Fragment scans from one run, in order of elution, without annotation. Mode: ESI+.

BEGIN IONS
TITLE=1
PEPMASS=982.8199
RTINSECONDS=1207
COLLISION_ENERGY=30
310.3101 59
403.7307 44
575.5389 100
589.5544 53
592.0861 47
END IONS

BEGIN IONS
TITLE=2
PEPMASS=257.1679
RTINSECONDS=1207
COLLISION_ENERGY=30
60.5536 13
63.6229 11
110.7556 13
224.6871 11
257.1682 100
END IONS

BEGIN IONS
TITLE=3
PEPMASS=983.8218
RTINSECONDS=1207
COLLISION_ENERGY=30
168.6890 48
310.3110 100
598.7836 49
END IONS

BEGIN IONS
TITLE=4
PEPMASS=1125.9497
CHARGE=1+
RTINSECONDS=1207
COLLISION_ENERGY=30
208.0374 41
299.8185 24
617.5490 100
804.9266 32
928.5522 27
END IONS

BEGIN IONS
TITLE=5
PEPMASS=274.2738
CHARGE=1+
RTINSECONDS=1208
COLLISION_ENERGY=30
139.9792 15
183.8052 14
274.2743 100
END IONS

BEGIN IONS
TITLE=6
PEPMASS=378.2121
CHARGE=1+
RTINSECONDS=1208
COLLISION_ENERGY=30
88.1119 100
97.0644 72
147.8370 68
176.0765 82
192.1110 60
END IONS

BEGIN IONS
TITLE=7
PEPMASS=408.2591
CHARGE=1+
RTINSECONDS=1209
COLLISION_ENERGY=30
88.1121 94
132.9527 88
133.0864 100
282.8390 77
END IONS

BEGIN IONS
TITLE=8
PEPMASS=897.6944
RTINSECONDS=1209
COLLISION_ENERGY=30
454.4170 7
897.6951 100
END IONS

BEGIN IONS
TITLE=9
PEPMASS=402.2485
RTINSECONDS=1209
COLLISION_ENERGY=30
58.1652 16
82.6063 15
88.1118 100
102.1275 35
140.5827 18
END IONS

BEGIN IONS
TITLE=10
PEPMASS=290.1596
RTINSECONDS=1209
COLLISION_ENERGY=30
169.0865 100
187.9776 52
205.9875 54
END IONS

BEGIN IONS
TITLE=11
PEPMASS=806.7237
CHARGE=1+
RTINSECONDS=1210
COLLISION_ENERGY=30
184.0717 83
192.2483 82
309.3329 89
534.0693 76
574.5018 100
END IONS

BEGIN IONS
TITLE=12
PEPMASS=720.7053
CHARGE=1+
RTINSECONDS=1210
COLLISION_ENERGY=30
106.9049 82
158.8262 92
202.8880 88
544.3953 90
707.2769 100
END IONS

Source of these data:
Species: Caenorhabditis elegans
Acquired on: Thermo Orbitrap ID-X Tribrid
Sample: time: day 1 adult; method: positive mode lipidomics, C18; material: whole worms (day 1 adults); medium: NGM plates with OP50, 51 mM NaCl; genotype: osm-8(dr170) mutant; sample source: C.Elegans tissue
Data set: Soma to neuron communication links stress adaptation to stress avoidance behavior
